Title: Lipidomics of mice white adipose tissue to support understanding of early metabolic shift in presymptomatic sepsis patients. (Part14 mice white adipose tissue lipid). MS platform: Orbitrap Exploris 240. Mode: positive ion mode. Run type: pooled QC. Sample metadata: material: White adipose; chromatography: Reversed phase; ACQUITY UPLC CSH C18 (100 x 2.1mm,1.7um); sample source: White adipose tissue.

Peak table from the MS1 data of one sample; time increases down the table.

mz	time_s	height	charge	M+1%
841.747	915	4.5e6	2	119
841.247	915	2.7e6	-	-
1356.309	916	1.3e6	-	-
1452.467	917	2.1e6	1	140
1411.202	917	1.4e6	1	99
1410.202	917	9.9e5	-	-
1410.661	917	9.2e5	1	136
1432.360	917	8.0e5	1	92
1451.457	917	7.7e5	-	-
1414.658	917	7.4e5	-	-
1279.331	917	6.8e5	1	109
1438.457	918	2.2e6	1	118
1411.249	918	1.0e6	1	115
1188.283	918	7.0e5	1	107
1212.464	919	2.1e6	1	112
1115.298	919	1.3e6	1	103
1114.297	919	1.1e6	-	-
1354.387	919	7.4e5	1	94
953.764	920	6.7e5	2	123
1427.370	921	2.6e6	1	113
1426.368	921	1.7e6	-	-
1483.431	921	6.0e5	-	-
1027.283	921	1.8e6	2	196
1366.404	925	4.8e6	1	132
1128.316	926	7.2e6	1	113
1184.378	926	1.4e6	1	110
1112.376	928	2.8e6	1	109
1469.023	928	9.7e5	1	90
1485.204	929	6.3e5	2	109
1064.793	930	3.4e6	2	150
1064.292	930	1.6e6	-	-
990.773	930	6.5e5	2	124
1286.483	932	1.7e6	1	117
868.739	935	1.4e6	1	60
1440.423	937	2.7e6	1	134
894.755	938	2.5e6	1	62
1101.302	938	1.2e6	2	202
899.710	938	1.1e6	1	68
915.685	938	8.2e5	1	69
1202.335	940	4.9e6	1	120
1258.398	940	9.1e5	1	116
1186.394	941	1.5e6	1	113
1360.502	944	1.4e6	1	123
1138.312	946	9.2e5	2	217
818.723	947	7.1e5	1	60
844.739	950	2.0e6	1	55
849.694	950	1.0e6	1	58
900.799	951	6.0e5	1	52
875.710	951	2.6e6	1	67
870.755	952	5.8e6	1	58
1276.353	952	3.8e6	1	124
891.684	952	1.8e6	1	61
926.816	952	1.2e6	1	70
912.802	952	1.0e6	1	56
1332.417	952	8.6e5	1	125
1261.414	953	1.1e6	1	100
1260.413	953	7.9e5	-	-
901.726	954	5.0e6	1	62
917.700	954	3.3e6	1	64
938.818	954	2.0e6	1	75
1175.320	954	6.5e5	2	196
952.833	955	2.5e6	1	70
924.802	955	1.5e6	1	67
728.659	955	2.0e6	1	56
700.628	956	7.8e6	1	49
1378.458	956	6.1e6	1	131
705.583	956	6.0e6	1	45
756.690	956	5.5e6	1	54
742.675	956	2.5e6	1	50
721.553	956	1.3e6	1	43
683.601	956	1.3e6	1	49
1434.521	956	1.1e6	1	118
862.770	959	1.4e6	2	131
862.270	959	8.1e5	-	-
1351.373	963	3.4e6	1	116
1350.372	963	2.5e6	-	-
1406.435	963	6.5e5	1	131
1335.433	964	6.1e5	1	104
1452.477	966	3.6e6	1	137
820.739	967	1.2e6	1	49
851.710	967	2.4e6	1	59
867.684	967	1.2e6	1	58
846.755	968	4.8e6	1	63
900.279	968	3.5e6	2	101
899.279	968	1.6e6	-	-
902.819	968	1.1e6	1	65
1249.841	968	8.7e5	2	153
888.802	968	8.2e5	1	64
877.726	970	5.2e6	1	64
893.700	970	3.1e6	1	58
914.818	970	2.4e6	1	63
903.741	971	6.5e6	1	59
954.849	971	5.7e6	1	65
928.832	971	4.7e6	1	66
919.715	971	4.2e6	1	64
940.833	971	2.9e6	1	65
926.817	971	2.4e6	1	62
1424.391	974	2.0e6	1	137
1100.313	975	6.3e6	2	203
936.289	975	1.9e6	2	172
1137.322	982	3.8e6	2	219
829.799	983	2.3e6	1	54
834.754	983	1.2e6	1	58
885.861	983	6.9e5	1	57
973.298	983	1.5e6	2	183
1498.411	983	6.8e5	1	138
796.739	984	1.0e6	1	52
822.755	984	7.2e5	1	63
853.726	985	1.8e6	1	57
879.742	986	4.5e6	1	61
930.848	986	4.3e6	1	67
848.770	986	3.6e6	1	65
895.715	986	2.4e6	1	62
916.833	986	1.9e6	1	63
904.832	986	1.7e6	1	62
869.700	986	8.2e5	1	64
890.818	986	8.1e5	1	54
900.802	987	8.4e6	1	65
905.757	987	3.6e6	1	65
956.864	987	3.2e6	1	69
921.731	987	2.2e6	1	60
942.849	987	1.6e6	1	61
928.832	987	1.2e6	1	58
1174.331	989	2.5e6	2	211
1010.307	991	1.4e6	2	193
810.755	992	6.1e5	1	58
1211.841	995	3.9e6	2	157
1211.341	995	1.6e6	-	-
1047.817	997	1.7e6	2	138
1047.317	997	8.3e5	-	-
1248.850	1000	2.7e6	2	151
1248.350	1000	9.5e5	-	-
876.802	1002	2.2e6	1	60
824.771	1002	1.7e6	1	60
850.786	1002	1.5e6	1	57
881.757	1002	1.1e6	1	65
932.864	1002	1.0e6	1	63
880.833	1002	8.8e5	1	58
829.726	1002	8.6e5	1	57
855.741	1002	7.4e5	1	64
906.848	1002	6.9e5	1	62
902.817	1003	1.9e6	1	65
907.773	1003	9.4e5	1	61
958.880	1003	8.3e5	1	68
1084.326	1004	6.5e5	2	199
1285.360	1006	6.5e5	2	234
1121.836	1010	8.5e5	2	147
1359.878	1015	7.4e5	2	170
852.802	1019	8.9e5	1	62
880.833	1034	6.2e5	1	66
228.105	1191	8.1e5	-	-
388.394	1259	2.9e6	1	30
360.363	1259	1.4e6	1	28
295.957	1260	6.8e5	1	9
226.952	1261	1.3e6	1	4
430.914	1261	6.0e5	-	-
288.922	1262	8.7e5	1	4
